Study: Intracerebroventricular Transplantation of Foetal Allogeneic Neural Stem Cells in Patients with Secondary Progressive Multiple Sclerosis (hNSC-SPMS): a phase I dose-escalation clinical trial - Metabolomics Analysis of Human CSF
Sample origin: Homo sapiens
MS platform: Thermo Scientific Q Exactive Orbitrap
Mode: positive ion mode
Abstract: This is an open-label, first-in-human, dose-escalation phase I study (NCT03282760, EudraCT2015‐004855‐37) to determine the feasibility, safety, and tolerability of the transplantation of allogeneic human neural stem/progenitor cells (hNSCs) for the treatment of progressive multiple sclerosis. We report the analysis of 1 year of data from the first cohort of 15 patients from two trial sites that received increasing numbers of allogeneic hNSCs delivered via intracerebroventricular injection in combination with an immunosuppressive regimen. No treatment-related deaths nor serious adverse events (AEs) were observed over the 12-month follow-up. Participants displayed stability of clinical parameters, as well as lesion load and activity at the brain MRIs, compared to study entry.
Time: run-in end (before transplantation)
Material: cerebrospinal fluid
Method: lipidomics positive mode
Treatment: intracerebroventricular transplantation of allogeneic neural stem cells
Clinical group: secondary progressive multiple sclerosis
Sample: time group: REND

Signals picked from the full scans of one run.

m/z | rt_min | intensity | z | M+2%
203.0526 | 0.28 | 1.4e7 | 1 | 1
220.9096 | 0.28 | 9.2e6 | 1 | 64
191.0403 | 0.28 | 5.1e6 | 1 | -
196.1180 | 0.28 | 4.9e6 | - | -
420.8267 | 0.28 | 3.5e6 | - | -
280.8652 | 0.28 | 2.7e6 | - | -
418.8297 | 0.28 | 2.7e6 | - | -
278.8681 | 0.28 | 2.7e6 | - | -
396.7824 | 0.28 | 2.4e6 | - | -
502.8300 | 0.28 | 2.2e6 | - | -
478.7856 | 0.28 | 2.1e6 | - | -
302.9126 | 0.28 | 1.9e6 | - | -
383.1159 | 0.28 | 1.9e6 | - | -
360.8711 | 0.28 | 1.8e6 | - | -
500.8330 | 0.28 | 1.8e6 | - | -
422.8238 | 0.28 | 1.8e6 | - | -
362.8681 | 0.28 | 1.8e6 | - | -
135.0029 | 0.28 | 1.8e6 | - | -
398.7794 | 0.28 | 1.6e6 | - | -
454.7410 | 0.28 | 1.6e6 | - | -
560.7887 | 0.28 | 1.5e6 | - | -
274.9644 | 0.28 | 1.5e6 | - | -
394.7854 | 0.28 | 1.5e6 | - | -
338.8239 | 0.28 | 1.4e6 | - | -
536.7442 | 0.28 | 1.4e6 | - | -
219.0266 | 0.28 | 1.3e6 | - | -
244.0793 | 0.28 | 1.2e6 | - | -
456.7379 | 0.28 | 1.2e6 | - | -
336.8266 | 0.28 | 1.2e6 | - | -
476.7886 | 0.28 | 1.2e6 | - | -
480.7826 | 0.28 | 1.1e6 | - | -
538.7413 | 0.28 | 1.1e6 | - | -
618.7471 | 0.28 | 1.1e6 | - | -
558.7917 | 0.28 | 1.1e6 | 3 | -
512.6998 | 0.28 | 1.0e6 | - | -
224.9036 | 0.28 | 9.7e5 | - | -
562.7857 | 0.28 | 9.6e5 | - | -
504.8270 | 0.28 | 9.4e5 | - | -
514.6968 | 0.28 | 9.0e5 | - | -
620.7442 | 0.28 | 8.9e5 | - | -
452.7439 | 0.28 | 8.2e5 | - | -
594.7028 | 0.28 | 8.1e5 | - | -
282.8622 | 0.28 | 8.0e5 | - | -
640.7946 | 0.28 | 7.9e5 | - | -
700.7500 | 0.28 | 7.9e5 | - | -
596.6998 | 0.28 | 7.5e5 | - | -
644.7887 | 0.28 | 7.3e5 | - | -
340.8209 | 0.28 | 7.2e5 | - | -
236.8834 | 0.28 | 7.0e5 | - | -
702.7471 | 0.28 | 6.5e5 | - | -
676.7055 | 0.28 | 6.4e5 | - | -
616.7501 | 0.28 | 6.2e5 | - | -
534.7471 | 0.28 | 6.1e5 | - | -
570.6584 | 0.28 | 5.9e5 | - | -
364.8653 | 0.28 | 5.6e5 | - | -
654.6582 | 0.28 | 5.4e5 | - | -
678.7028 | 0.28 | 5.4e5 | - | -
308.8787 | 0.28 | 5.3e5 | - | -
238.8806 | 0.28 | 5.2e5 | - | -
458.7350 | 0.28 | 5.1e5 | - | -
516.6940 | 0.28 | 5.0e5 | - | -
574.6527 | 0.28 | 4.8e5 | - | -
652.6612 | 0.28 | 4.8e5 | - | -
758.7085 | 0.28 | 4.8e5 | - | -
276.9617 | 0.28 | 4.8e5 | - | -
630.6140 | 0.28 | 4.7e5 | - | -
510.7030 | 0.28 | 4.6e5 | - | -
540.7383 | 0.28 | 4.6e5 | - | -
736.6611 | 0.28 | 4.3e5 | - | -
760.7056 | 0.28 | 4.3e5 | - | -
310.8757 | 0.28 | 4.2e5 | - | -
592.7055 | 0.28 | 4.1e5 | - | -
698.7533 | 0.28 | 4.0e5 | - | -
250.9201 | 0.28 | 4.0e5 | - | -
598.6967 | 0.28 | 4.0e5 | - | -
482.7798 | 0.28 | 3.9e5 | - | -
734.6644 | 0.28 | 3.9e5 | - | -
263.0738 | 0.28 | 3.8e5 | - | -
712.6168 | 0.28 | 3.8e5 | - | -
674.7085 | 0.28 | 3.5e5 | - | -
840.7121 | 0.28 | 3.5e5 | - | -
794.6199 | 0.28 | 3.5e5 | - | -
504.6291 | 0.28 | 3.4e5 | - | -
248.9988 | 0.28 | 3.4e5 | - | -
474.8819 | 0.28 | 3.4e5 | - | -
622.7413 | 0.28 | 3.4e5 | - | -
424.8207 | 0.28 | 3.3e5 | - | -
656.6552 | 0.28 | 3.3e5 | - | -
842.7093 | 0.28 | 3.3e5 | - | -
332.9231 | 0.28 | 3.3e5 | - | -
412.7563 | 0.28 | 3.3e5 | - | -
244.9540 | 0.30 | 3.4e7 | 1 | 32
466.9188 | 0.30 | 5.3e6 | 1 | 63
442.8743 | 0.30 | 4.2e6 | 1 | 94
384.9155 | 0.30 | 3.7e6 | 1 | 65
524.8776 | 0.30 | 2.5e6 | 1 | 91
606.8804 | 0.30 | 1.7e6 | 1 | 100
584.8331 | 0.30 | 1.6e6 | - | -
582.8360 | 0.30 | 1.3e6 | - | -
162.9509 | 0.30 | 1.3e6 | - | -
205.0683 | 0.30 | 1.3e6 | - | -
304.9096 | 0.30 | 1.3e6 | - | -
446.8682 | 0.30 | 1.2e6 | - | -
666.8360 | 0.30 | 1.2e6 | - | -
225.0345 | 0.30 | 1.1e6 | - | -
642.7915 | 0.30 | 1.1e6 | - | -
664.8390 | 0.30 | 1.0e6 | - | -
207.1105 | 0.30 | 8.8e5 | - | -
748.8390 | 0.30 | 8.4e5 | - | -
724.7945 | 0.30 | 8.1e5 | - | -
586.8301 | 0.30 | 7.0e5 | - | -
746.8417 | 0.30 | 6.6e5 | - | -
528.8715 | 0.30 | 6.5e5 | - | -
668.8331 | 0.30 | 5.9e5 | - | -
726.7913 | 0.30 | 5.7e5 | - | -
806.7975 | 0.30 | 5.6e5 | - | -
470.9125 | 0.30 | 5.3e5 | - | -
610.8744 | 0.30 | 5.2e5 | - | -
782.7529 | 0.30 | 5.1e5 | - | -
722.7973 | 0.30 | 4.9e5 | - | -
376.8193 | 0.30 | 4.5e5 | - | -
411.0934 | 0.30 | 4.4e5 | 1 | -
140.0682 | 0.30 | 4.1e5 | - | -
460.8454 | 0.30 | 3.9e5 | - | -
164.9480 | 0.30 | 3.9e5 | - | -
438.9708 | 0.30 | 3.9e5 | - | -
888.8006 | 0.30 | 3.8e5 | - | -
458.8482 | 0.30 | 3.8e5 | - | -
750.8359 | 0.30 | 3.8e5 | - | -
496.9294 | 0.30 | 3.7e5 | - | -
388.9092 | 0.30 | 3.7e5 | - | -
175.0578 | 0.30 | 3.6e5 | - | -
331.0021 | 0.30 | 3.5e5 | - | -
520.9738 | 0.30 | 3.5e5 | - | -
804.8005 | 0.30 | 3.5e5 | - | -
866.7532 | 0.30 | 3.5e5 | - | -
136.0482 | 0.32 | 3.7e6 | - | -
299.0090 | 0.32 | 3.6e6 | 1 | -
218.0999 | 0.32 | 3.3e6 | 1 | -
548.9218 | 0.32 | 3.0e6 | 1 | 65
630.9247 | 0.32 | 2.1e6 | 1 | 60
326.9570 | 0.32 | 2.1e6 | - | -
355.0464 | 0.32 | 1.7e6 | - | -
202.9434 | 0.32 | 1.5e6 | - | -
166.0839 | 0.32 | 1.4e6 | - | -
688.8832 | 0.32 | 1.2e6 | - | -
690.8803 | 0.32 | 1.2e6 | - | -
770.8860 | 0.32 | 8.3e5 | - | -
772.8834 | 0.32 | 7.6e5 | - | -
184.0946 | 0.32 | 7.1e5 | - | -
328.9540 | 0.32 | 6.4e5 | - | -
402.8607 | 0.32 | 5.9e5 | - | -
830.8423 | 0.32 | 5.8e5 | - | -
342.9051 | 0.32 | 5.6e5 | - | -
260.9021 | 0.32 | 5.4e5 | - | -
400.8637 | 0.32 | 5.3e5 | - | -
437.0495 | 0.32 | 4.9e5 | - | -
482.8927 | 0.32 | 4.6e5 | - | -
295.0252 | 0.32 | 4.5e5 | - | -
852.8893 | 0.32 | 4.5e5 | - | -
854.8866 | 0.32 | 4.4e5 | - | -
302.8291 | 0.32 | 4.4e5 | - | -
304.8263 | 0.32 | 4.2e5 | - | -
828.8445 | 0.32 | 4.1e5 | - | -
526.7912 | 0.32 | 3.9e5 | - | -
176.0658 | 0.32 | 3.8e5 | - | -
210.0502 | 0.32 | 3.7e5 | - | -
552.9161 | 0.32 | 3.7e5 | - | -
262.8992 | 0.32 | 3.5e5 | - | -
506.9580 | 0.32 | 3.5e5 | - | -
912.8449 | 0.32 | 3.5e5 | - | -
251.1365 | 0.32 | 3.5e5 | - | -
484.8900 | 0.32 | 3.5e5 | - | -
608.7943 | 0.32 | 3.4e5 | - | -
400.8896 | 0.32 | 3.2e5 | - | -
490.9631 | 0.34 | 8.0e6 | 1 | 32
408.9600 | 0.34 | 8.0e6 | 1 | 31
572.9661 | 0.34 | 4.9e6 | 1 | 31
654.9688 | 0.34 | 2.9e6 | 1 | 33
260.9279 | 0.34 | 2.7e6 | - | -
736.9718 | 0.34 | 1.8e6 | 1 | 35
712.9275 | 0.34 | 1.4e6 | - | -
284.9932 | 0.34 | 1.4e6 | - | -
794.9304 | 0.34 | 9.7e5 | - | -
262.9252 | 0.34 | 9.6e5 | - | -
714.9248 | 0.34 | 9.3e5 | - | -
322.0362 | 0.34 | 9.0e5 | - | -
531.0025 | 0.34 | 8.6e5 | - | -
424.9081 | 0.34 | 6.6e5 | - | -
240.0330 | 0.34 | 6.6e5 | - | -
463.0149 | 0.34 | 5.9e5 | - | -
796.9275 | 0.34 | 5.9e5 | - | -
219.0828 | 0.34 | 5.5e5 | - | -
545.0181 | 0.34 | 5.4e5 | - | -
448.9991 | 0.34 | 5.2e5 | - | -
900.9776 | 0.34 | 5.2e5 | - | -
548.8384 | 0.34 | 5.2e5 | - | -
550.8356 | 0.34 | 5.0e5 | - | -
466.8357 | 0.34 | 4.9e5 | - | -
876.9335 | 0.34 | 4.9e5 | - | -
632.8387 | 0.34 | 4.8e5 | - | -
204.9405 | 0.34 | 4.8e5 | - | -
284.9466 | 0.34 | 4.7e5 | - | -
468.8326 | 0.34 | 4.7e5 | - | -
630.8411 | 0.34 | 4.3e5 | - | -
794.8476 | 0.34 | 3.9e5 | - | -
344.9022 | 0.34 | 3.8e5 | - | -
712.8442 | 0.34 | 3.7e5 | - | -
176.0406 | 0.34 | 3.6e5 | - | -
328.8706 | 0.34 | 3.6e5 | - | -
613.0057 | 0.34 | 3.6e5 | - | -
796.8455 | 0.34 | 3.4e5 | - | -
878.9311 | 0.34 | 3.3e5 | - | -
340.0716 | 0.34 | 3.2e5 | - | -
268.9982 | 0.36 | 8.2e7 | 1 | 1
186.9953 | 0.36 | 2.9e7 | 1 | 1
433.0043 | 0.36 | 2.6e7 | 1 | 2
515.0075 | 0.36 | 2.0e7 | 1 | 3
351.0013 | 0.36 | 9.4e6 | 1 | -
597.0102 | 0.36 | 8.9e6 | 1 | 4
226.9877 | 0.36 | 6.0e6 | 1 | -
679.0130 | 0.36 | 5.0e6 | 1 | -
761.0159 | 0.36 | 2.5e6 | 1 | -
448.9782 | 0.36 | 2.1e6 | 1 | -
596.9272 | 0.36 | 1.8e6 | 1 | 29
313.0244 | 0.36 | 1.7e6 | - | -
530.9813 | 0.36 | 1.5e6 | 1 | -
678.9302 | 0.36 | 1.3e6 | - | -
390.9937 | 0.36 | 1.3e6 | - | -
843.0191 | 0.36 | 1.3e6 | - | -
490.8799 | 0.36 | 1.2e6 | - | -
559.0336 | 0.36 | 1.2e6 | - | -
818.9745 | 0.36 | 1.1e6 | - | -
572.8827 | 0.36 | 1.1e6 | - | -
760.9335 | 0.36 | 9.9e5 | - | -
784.9769 | 0.36 | 9.8e5 | - | -
366.9752 | 0.36 | 9.7e5 | - | -
366.9495 | 0.36 | 9.1e5 | - | -
477.0307 | 0.36 | 9.1e5 | - | -
448.9531 | 0.36 | 8.8e5 | - | -
654.8857 | 0.36 | 8.0e5 | - | -
492.8768 | 0.36 | 7.8e5 | - | -
308.9908 | 0.36 | 7.3e5 | - | -
506.9372 | 0.36 | 7.1e5 | - | -
472.9969 | 0.36 | 6.9e5 | - | -
424.9335 | 0.36 | 6.8e5 | - | -
641.0364 | 0.36 | 6.6e5 | - | -
736.8886 | 0.36 | 6.5e5 | - | -
842.9358 | 0.36 | 6.4e5 | - | -
574.8801 | 0.36 | 6.4e5 | - | -
612.9841 | 0.36 | 6.4e5 | - | -
925.0217 | 0.36 | 5.6e5 | - | -
656.8830 | 0.36 | 5.6e5 | - | -
270.9120 | 0.36 | 5.3e5 | - | -
434.9178 | 0.36 | 5.3e5 | - | -
818.8920 | 0.36 | 5.3e5 | - | -
326.8736 | 0.36 | 5.2e5 | - | -
352.9149 | 0.36 | 4.9e5 | - | -
410.8735 | 0.36 | 4.7e5 | - | -
866.9798 | 0.36 | 4.6e5 | - | -
426.9052 | 0.36 | 4.3e5 | - | -
588.9397 | 0.36 | 4.3e5 | - | -
560.1316 | 0.36 | 4.3e5 | - | -
723.0393 | 0.36 | 4.1e5 | - | -
738.8861 | 0.36 | 4.1e5 | - | -
534.9894 | 0.36 | 3.9e5 | - | -
680.9280 | 0.36 | 3.9e5 | - | -
714.8421 | 0.36 | 3.8e5 | - | -
820.9723 | 0.36 | 3.7e5 | - | -
694.9838 | 0.36 | 3.6e5 | - | -
292.9593 | 0.38 | 9.8e6 | 1 | 1
284.9722 | 0.38 | 5.1e6 | 1 | 7
456.9654 | 0.38 | 3.8e6 | 1 | -
538.9686 | 0.38 | 3.3e6 | 1 | -
128.9535 | 0.38 | 3.2e6 | - | -
374.9624 | 0.38 | 3.2e6 | 1 | -
620.9713 | 0.38 | 2.2e6 | 1 | -
339.0540 | 0.38 | 1.8e6 | 1 | 15
202.9692 | 0.38 | 1.6e6 | - | -
350.9181 | 0.38 | 1.4e6 | - | -
702.9741 | 0.38 | 1.4e6 | 1 | -
250.9489 | 0.38 | 1.1e6 | - | -
308.9333 | 0.38 | 7.8e5 | - | -
332.9518 | 0.38 | 7.6e5 | - | -
144.9847 | 0.38 | 7.2e5 | - | -
144.9273 | 0.38 | 6.8e5 | - | -
146.0188 | 0.38 | 6.1e5 | - | -
414.9548 | 0.38 | 5.7e5 | - | -
496.9577 | 0.38 | 5.1e5 | - | -
242.9617 | 0.38 | 4.9e5 | - | -
456.8823 | 0.38 | 4.9e5 | - | -
308.9076 | 0.38 | 4.7e5 | - | -
472.9136 | 0.38 | 4.3e5 | - | -
398.9235 | 0.38 | 4.2e5 | - | -
390.9103 | 0.38 | 4.2e5 | - | -
480.9268 | 0.38 | 3.9e5 | - | -
644.9324 | 0.38 | 3.8e5 | - | -
620.8881 | 0.38 | 3.7e5 | - | -
562.9297 | 0.38 | 3.6e5 | - | -
500.9917 | 0.38 | 3.3e5 | - | -
316.9205 | 0.40 | 5.7e5 | - | -
265.0529 | 0.40 | 5.0e5 | - | -
265.0352 | 0.40 | 4.8e5 | - | -
191.0766 | 0.40 | 4.2e5 | - | -
263.0560 | 0.42 | 4.9e6 | - | -
285.0378 | 0.42 | 6.8e5 | - | -
264.0546 | 0.42 | 5.7e5 | - | -
575.1048 | 0.45 | 3.3e5 | 1 | 40
247.0037 | 0.47 | 9.6e5 | - | -
453.1667 | 0.49 | 2.6e7 | 1 | 6
473.2641 | 0.49 | 2.3e7 | 1 | 5
437.1929 | 0.49 | 2.0e7 | 1 | 4
415.2109 | 0.49 | 1.7e7 | 1 | 4
432.2377 | 0.49 | 3.0e6 | 1 | -
502.3158 | 0.49 | 3.9e5 | - | -
493.0127 | 0.51 | 5.3e5 | 1 | -
575.0158 | 0.51 | 3.3e5 | 1 | -
411.0097 | 0.53 | 5.4e5 | - | -
329.0066 | 0.61 | 1.2e6 | - | -
344.9842 | 0.61 | 6.9e5 | 1 | -
262.9815 | 0.61 | 3.9e5 | - | -
413.0726 | 0.64 | 5.9e5 | 1 | 17
263.0559 | 0.66 | 3.2e6 | - | -
285.0378 | 0.66 | 5.1e5 | - | -
264.0552 | 0.66 | 4.0e5 | 1 | -
323.0644 | 0.66 | 3.4e5 | 1 | 23
337.0744 | 0.74 | 1.9e7 | 1 | 14
353.0484 | 0.74 | 2.6e6 | 1 | 20
223.0634 | 0.76 | 2.2e7 | - | -
297.0821 | 0.76 | 8.9e6 | - | -
299.0614 | 0.76 | 4.9e6 | - | -
225.0427 | 0.76 | 4.4e6 | 1 | 10
224.0625 | 0.76 | 2.8e6 | 1 | 8
315.0925 | 0.76 | 2.6e6 | - | -
225.0602 | 0.76 | 2.3e6 | 1 | 4
283.1208 | 0.76 | 2.2e6 | - | -
341.1082 | 0.76 | 2.1e6 | 1 | 14
281.0505 | 0.76 | 1.8e6 | - | -
298.0813 | 0.76 | 1.7e6 | - | -
227.0218 | 0.76 | 1.6e6 | - | -
248.0586 | 0.76 | 1.3e6 | - | -
332.1191 | 0.76 | 1.3e6 | - | -
264.0899 | 0.76 | 1.3e6 | - | -
299.0786 | 0.76 | 1.2e6 | 1 | 5
250.0378 | 0.76 | 1.0e6 | - | -
322.0773 | 0.76 | 1.0e6 | 1 | 13
285.1001 | 0.76 | 9.5e5 | - | -
300.0604 | 0.76 | 9.2e5 | - | -
229.0012 | 0.76 | 8.0e5 | - | -
301.0580 | 0.76 | 6.5e5 | - | -
226.0419 | 0.76 | 6.3e5 | 1 | 6
287.0794 | 0.76 | 5.8e5 | - | -
252.0171 | 0.76 | 5.5e5 | - | -
316.0919 | 0.76 | 4.8e5 | - | -
267.0896 | 0.76 | 4.6e5 | - | -
207.0315 | 0.76 | 4.5e5 | - | -
269.0688 | 0.76 | 4.5e5 | - | -
359.0563 | 0.76 | 3.3e5 | 1 | -
317.0893 | 0.76 | 3.3e5 | - | -
415.2109 | 0.78 | 2.4e7 | 1 | 4
453.1667 | 0.78 | 1.2e7 | 1 | 6
432.2375 | 0.78 | 4.3e6 | 1 | 4
867.3701 | 0.78 | 1.6e6 | 1 | 24
281.1380 | 0.78 | 8.5e5 | 1 | -
851.3961 | 0.78 | 8.3e5 | 1 | 15
439.1991 | 0.78 | 3.5e5 | 1 | -
473.2640 | 0.81 | 2.7e7 | 1 | 5
460.2687 | 0.81 | 1.5e6 | 1 | 6
502.3157 | 0.81 | 8.0e5 | 1 | 6
165.0508 | 0.87 | 9.5e5 | 1 | -
225.1081 | 0.87 | 6.1e5 | 1 | 16
181.0283 | 1.06 | 4.3e5 | - | -
337.0745 | 1.17 | 1.3e7 | 1 | 13
315.0925 | 1.17 | 4.0e6 | - | -
332.1191 | 1.17 | 1.9e6 | - | -
184.0817 | 1.17 | 1.9e6 | 1 | 15
353.0485 | 1.17 | 1.7e6 | 1 | -
316.0919 | 1.17 | 7.8e5 | - | -
317.0893 | 1.17 | 5.4e5 | - | -
333.1184 | 1.17 | 4.4e5 | - | -
397.0830 | 1.17 | 4.3e5 | 1 | 22
334.1157 | 1.17 | 3.4e5 | - | -
284.1207 | 1.19 | 7.7e5 | 1 | -
228.0209 | 1.19 | 7.0e5 | - | -
251.0366 | 1.19 | 4.5e5 | - | -
331.1054 | 1.19 | 4.2e5 | - | -
265.0891 | 1.19 | 3.5e5 | - | -
223.0634 | 1.21 | 7.0e7 | - | -
297.0821 | 1.21 | 6.3e7 | 1 | 14
389.1110 | 1.21 | 4.0e7 | 1 | 18
371.1007 | 1.21 | 3.3e7 | 1 | 18
299.0614 | 1.21 | 3.2e7 | - | -
411.0930 | 1.21 | 2.9e7 | 1 | 17
281.0505 | 1.21 | 1.6e7 | - | -
225.0426 | 1.21 | 1.5e7 | - | -
341.1082 | 1.21 | 1.4e7 | 1 | 13
209.1021 | 1.21 | 9.1e6 | 1 | 7
224.0625 | 1.21 | 8.7e6 | 1 | 6
355.0693 | 1.21 | 8.3e6 | 1 | 18
322.0772 | 1.21 | 7.2e6 | - | -
